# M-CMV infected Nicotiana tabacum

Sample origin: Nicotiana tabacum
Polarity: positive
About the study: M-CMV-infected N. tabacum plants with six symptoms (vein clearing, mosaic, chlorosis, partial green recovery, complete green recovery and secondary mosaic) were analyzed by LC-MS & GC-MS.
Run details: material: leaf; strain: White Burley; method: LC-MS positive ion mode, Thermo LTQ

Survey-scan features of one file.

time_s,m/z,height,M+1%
101,270.1,4.5e4,-
101,340.2,4.0e4,24
101,160.3,2.4e4,-
101,213.0,2.3e4,-
101,275.1,1.3e4,-
101,381.0,1.1e4,-
101,325.3,1.0e4,-
101,238.1,2.3e4,-
101,212.1,1.8e4,-
101,254.2,1.6e4,-
101,250.2,1.1e4,-
101,478.2,1.1e4,-
101,346.3,1.0e4,-
102,328.2,3.3e4,18
102,100.0,2.6e4,-
102,256.1,1.1e4,-
102,331.3,1.1e4,-
102,326.2,2.1e4,28
102,284.2,1.3e4,-
104,538.3,1.9e4,-
104,267.2,1.5e4,-
104,358.2,1.3e4,-
104,295.8,1.2e4,-
104,389.3,1.0e4,-
104,243.3,5.5e4,-
104,200.1,2.5e4,-
104,485.6,2.4e4,34
104,443.3,2.3e4,21
104,335.3,1.0e4,-
104,400.4,1.0e4,-
105,282.2,5.6e4,17
105,95.5,3.0e4,-
105,383.4,1.7e4,33
105,287.2,4.2e4,-
105,392.2,2.8e4,25
105,281.2,2.2e4,-
106,286.3,2.6e4,-
106,262.1,1.9e4,-
106,275.2,3.6e4,-
106,209.2,3.3e4,-
106,322.2,1.4e4,-
106,526.9,1.2e4,-
107,128.1,1.4e4,-
107,308.2,1.2e4,-
107,310.1,1.0e4,-
107,276.2,2.7e4,25
107,318.2,1.9e4,-
107,562.4,1.2e4,-
107,363.2,9.9e3,-
107,184.2,4.1e4,-
107,236.2,1.6e4,-
108,762.3,1.1e4,-
108,390.6,1.3e4,-
109,242.1,5.1e4,-
109,237.0,4.3e4,-
109,461.0,3.7e4,41
109,190.1,2.5e4,-
109,492.2,1.9e4,39
109,319.1,1.6e4,-
109,522.3,1.1e4,-
109,335.3,1.5e4,-
109,307.2,9.9e3,-
110,85.0,2.0e4,-
110,224.1,1.3e4,-
110,301.3,1.2e4,-
110,389.1,1.0e4,-
110,867.5,9.5e3,-
110,162.1,1.9e4,-
110,464.4,1.5e4,40
111,374.2,5.4e4,23
111,201.1,2.7e4,-
111,219.2,1.7e4,-
111,364.2,2.8e4,-
111,369.3,1.3e4,-
111,249.1,1.1e4,-
112,187.1,1.7e4,-
112,282.2,3.0e4,-
112,385.0,1.6e4,-
112,295.2,1.3e4,-
112,215.1,1.2e4,-
112,290.2,1.0e4,-
112,485.5,4.0e4,25
112,298.1,3.0e4,-
113,302.3,4.8e4,-
113,303.4,4.3e4,-
113,305.2,2.1e4,-
113,521.3,1.7e4,42
113,454.2,1.6e4,22
113,382.3,9.7e3,-
113,452.1,4.5e4,35
113,742.3,2.0e4,-
113,247.1,1.9e4,-
113,246.1,1.5e4,-
113,257.1,1.3e4,-
113,746.3,1.3e4,-
113,446.2,1.3e4,-
113,313.3,1.2e4,-
113,360.2,1.0e4,-
113,439.2,1.0e4,-
113,432.5,9.7e3,-
114,343.0,5.3e4,-
114,194.1,2.3e4,-
114,451.4,2.2e4,-
114,370.3,2.0e4,-
114,251.2,1.7e4,-
114,450.3,1.5e4,-
114,462.0,1.2e4,-
114,170.3,3.6e4,-
114,339.1,3.5e4,33
114,95.5,3.3e4,-
114,338.2,2.3e4,-
114,627.6,2.3e4,-
114,337.3,2.0e4,-
114,443.3,9.8e3,-
114,637.4,1.6e4,32
114,311.2,1.0e4,-
114,555.5,1.0e4,-
115,239.1,2.5e4,-
115,713.9,2.3e4,-
115,297.1,2.2e4,-
115,430.2,1.4e4,42
115,250.1,1.3e4,-
115,353.2,1.3e4,-
115,352.3,1.2e4,-
115,120.1,1.2e4,-
115,272.2,1.1e4,-
115,419.4,1.6e4,-
115,286.5,1.5e4,-
115,355.4,1.3e4,-
115,651.5,1.1e4,-
115,556.1,1.1e4,-
115,418.2,9.5e3,-
116,235.2,2.8e4,-
116,225.2,2.5e4,-
116,197.0,2.1e4,-
116,392.2,1.6e4,-
116,867.5,1.2e4,41
116,227.2,1.2e4,-
116,100.1,3.7e4,-
116,298.2,2.4e4,-
116,449.3,2.0e4,-
116,270.2,1.6e4,-
116,362.3,1.3e4,-
116,224.2,1.2e4,-
116,296.1,1.1e4,-
116,354.3,9.6e3,-
116,275.2,9.6e3,-
117,374.2,1.9e4,-
117,316.1,1.2e4,-
117,246.3,4.0e4,-
117,206.0,3.3e4,-
117,237.2,1.8e4,-
117,408.1,1.8e4,30
117,388.1,1.4e4,-
117,290.3,1.3e4,-
117,105.1,4.9e4,-
117,324.1,1.2e4,-
117,154.0,1.2e4,-
117,464.0,1.1e4,-
118,284.1,1.7e4,-
118,282.2,1.1e4,-
118,361.3,1.5e4,-
118,228.1,1.1e4,-
119,385.1,3.3e4,-
119,257.1,1.6e4,-
119,321.7,1.4e4,-
119,309.4,1.1e4,-
119,482.7,1.0e4,-
119,332.2,9.7e3,-
120,486.4,1.3e4,-
120,482.0,1.3e4,-
120,322.2,1.0e4,-
120,339.2,3.7e4,-
120,390.7,2.0e4,-
120,447.9,1.8e4,-
120,462.2,1.3e4,-
120,276.2,1.1e4,-
120,440.5,9.9e3,-
120,203.1,4.9e4,-
120,342.1,1.0e4,-
120,345.2,9.7e3,-
121,179.3,1.5e4,-
121,386.1,1.0e4,-
121,353.2,3.1e4,28
121,319.4,2.3e4,-
121,194.0,1.5e4,-
121,247.2,1.1e4,-
122,449.2,2.9e4,26
122,182.1,3.2e4,-
122,233.2,3.2e4,-
122,189.1,2.8e4,-
123,178.2,2.4e4,-
123,175.1,1.6e4,-
123,222.1,1.1e4,-
123,306.2,2.3e4,-
123,80.2,1.1e4,-
123,140.1,1.1e4,-
123,461.5,1.1e4,-
123,414.1,9.9e3,-
123,268.2,1.5e4,-
123,320.2,1.4e4,-
123,231.2,1.4e4,-
123,346.3,1.2e4,-
124,95.6,5.5e4,-
125,218.1,3.1e4,-
125,278.5,3.0e4,-
125,483.3,1.3e4,-
125,526.8,1.2e4,48
125,293.2,1.2e4,-
125,294.0,9.6e3,-
126,483.9,3.8e4,22
126,257.0,3.3e4,-
126,388.4,2.8e4,29
126,413.8,1.2e4,-
126,341.1,1.1e4,-
126,474.3,1.1e4,-
126,242.2,4.8e4,21
126,234.1,4.3e4,-
126,385.1,4.3e4,-
126,238.2,1.9e4,-
126,310.1,1.5e4,-
126,256.2,1.3e4,-
126,355.2,1.2e4,-
126,360.3,1.0e4,-
127,684.5,1.6e4,33
127,347.3,1.1e4,-
127,235.1,2.1e4,-
127,296.3,4.6e4,23
127,603.4,1.1e4,39
127,384.2,1.0e4,-
128,367.3,1.4e4,-
128,104.0,1.3e4,-
128,295.4,1.2e4,-
128,565.4,1.2e4,-
128,155.2,4.2e4,-
128,247.2,3.1e4,29
128,332.2,2.7e4,21
128,461.4,1.7e4,-
128,156.2,9.9e3,-
129,364.3,5.0e4,16
129,359.2,3.2e4,-
129,230.1,1.5e4,-
129,342.3,1.3e4,-
129,358.4,1.1e4,-
129,252.1,4.6e4,-
129,212.1,4.3e4,-
129,229.1,2.7e4,-
130,253.2,2.9e4,-
130,303.5,1.8e4,-
130,394.5,2.2e4,-
130,249.0,2.0e4,-
130,179.4,2.0e4,-
130,263.4,1.6e4,-
130,302.3,1.5e4,-
130,395.3,1.2e4,-
130,207.2,9.7e3,-
131,351.5,1.5e4,-
131,173.1,4.0e4,-
131,294.2,1.7e4,-
131,324.2,1.2e4,-
131,361.3,1.0e4,-
132,231.2,3.3e4,-
132,526.7,1.5e4,-
132,158.2,2.8e4,-
132,483.4,1.4e4,40
133,339.7,2.2e4,-
133,439.2,2.0e4,33
133,322.2,1.9e4,-
133,438.5,1.5e4,-
133,223.1,1.9e4,-
133,245.1,1.7e4,-
133,177.1,1.3e4,-
134,298.1,4.3e4,21
134,303.5,2.5e4,-
134,330.2,1.5e4,-
134,308.3,1.1e4,-
134,307.3,2.9e4,-
134,497.3,1.1e4,-
134,455.5,1.0e4,-
134,441.0,4.2e4,30
134,490.1,3.3e4,28
134,647.3,2.2e4,33
134,684.3,1.8e4,31
134,681.3,1.8e4,-
134,503.5,1.2e4,41
134,283.2,1.2e4,-
134,686.3,1.1e4,15
135,515.2,3.1e4,-
135,554.3,2.7e4,46
135,516.2,2.7e4,50
135,192.2,1.9e4,-
135,518.3,1.7e4,30
135,682.4,1.3e4,50
135,328.2,1.2e4,-
135,602.7,1.1e4,50
135,685.2,1.0e4,-
135,445.9,1.0e4,-
135,367.3,4.4e4,21
135,306.2,2.1e4,-
135,487.2,2.0e4,-
135,340.7,1.9e4,-
135,237.3,1.4e4,-
135,530.3,1.0e4,-
135,312.2,9.7e3,-
136,208.2,5.0e4,-
136,414.2,4.1e4,36
136,413.4,2.3e4,-
136,362.0,1.7e4,-
136,227.1,3.9e4,-
136,409.0,3.1e4,44
136,366.3,1.1e4,-
136,385.3,1.7e4,-
136,314.3,1.1e4,-
136,336.0,1.0e4,-
137,294.1,1.7e4,-
137,338.1,1.5e4,-
137,746.2,1.4e4,36
137,264.0,1.6e4,-
138,298.2,3.0e4,-
138,284.1,2.0e4,-
138,252.1,1.5e4,-
138,289.1,1.2e4,-
138,276.3,9.8e3,-
138,442.7,3.5e4,-
138,882.7,1.8e4,45
138,255.4,1.5e4,-
139,303.5,3.8e4,-
139,356.1,1.2e4,-
139,261.2,1.1e4,-
139,373.3,1.1e4,-
139,236.2,1.4e4,-
140,408.1,2.2e4,-
140,635.2,1.5e4,28
140,407.3,1.3e4,-
140,421.4,1.1e4,-
140,545.1,5.5e4,37
140,129.1,1.7e4,-
140,332.3,1.4e4,-
140,503.4,1.3e4,-
141,263.2,2.1e4,-
141,329.1,1.2e4,-
141,387.1,2.0e4,-
141,312.2,1.5e4,-
141,354.2,1.3e4,-
141,238.2,1.2e4,-
141,380.3,1.1e4,-
141,473.3,1.1e4,-
141,253.1,1.0e4,-
141,579.1,9.6e3,-
141,342.1,2.6e4,-
141,268.1,1.9e4,-
141,464.1,1.9e4,33
141,334.5,1.9e4,24
141,446.1,1.8e4,-
141,144.1,1.6e4,-
141,347.2,1.5e4,-
141,447.2,1.3e4,-
141,343.2,1.3e4,-
141,469.4,1.2e4,49
141,321.2,1.1e4,-
142,281.2,4.0e4,20
142,323.2,4.3e4,-
142,176.1,3.1e4,-
142,226.2,1.1e4,-
142,293.2,1.0e4,-
143,174.2,3.1e4,-
143,588.3,9.6e3,-
144,450.1,1.4e4,-
144,152.1,5.3e4,-
144,84.0,5.0e4,-
144,359.3,2.8e4,-
144,882.7,1.6e4,45
145,360.3,1.2e4,-
145,340.2,2.4e4,20
145,353.2,1.7e4,-
145,385.3,1.3e4,-
146,265.3,2.2e4,-
146,340.4,1.3e4,37
146,389.6,3.8e4,-
146,416.2,1.8e4,-
146,504.2,1.3e4,-
146,292.5,3.7e4,-
146,583.5,2.6e4,-
146,584.4,2.5e4,-
146,509.4,2.4e4,22
146,503.5,1.1e4,-
147,374.1,1.7e4,41
147,668.3,1.1e4,-
148,189.1,3.3e4,-
148,308.3,2.0e4,-
148,92.1,1.5e4,-
148,272.3,3.7e4,-
148,162.1,1.9e4,-
148,192.2,1.8e4,-
149,403.3,1.9e4,-
149,725.6,1.5e4,-
149,439.2,1.4e4,-
149,333.4,1.1e4,-
149,604.3,2.4e4,23
149,262.2,2.0e4,-
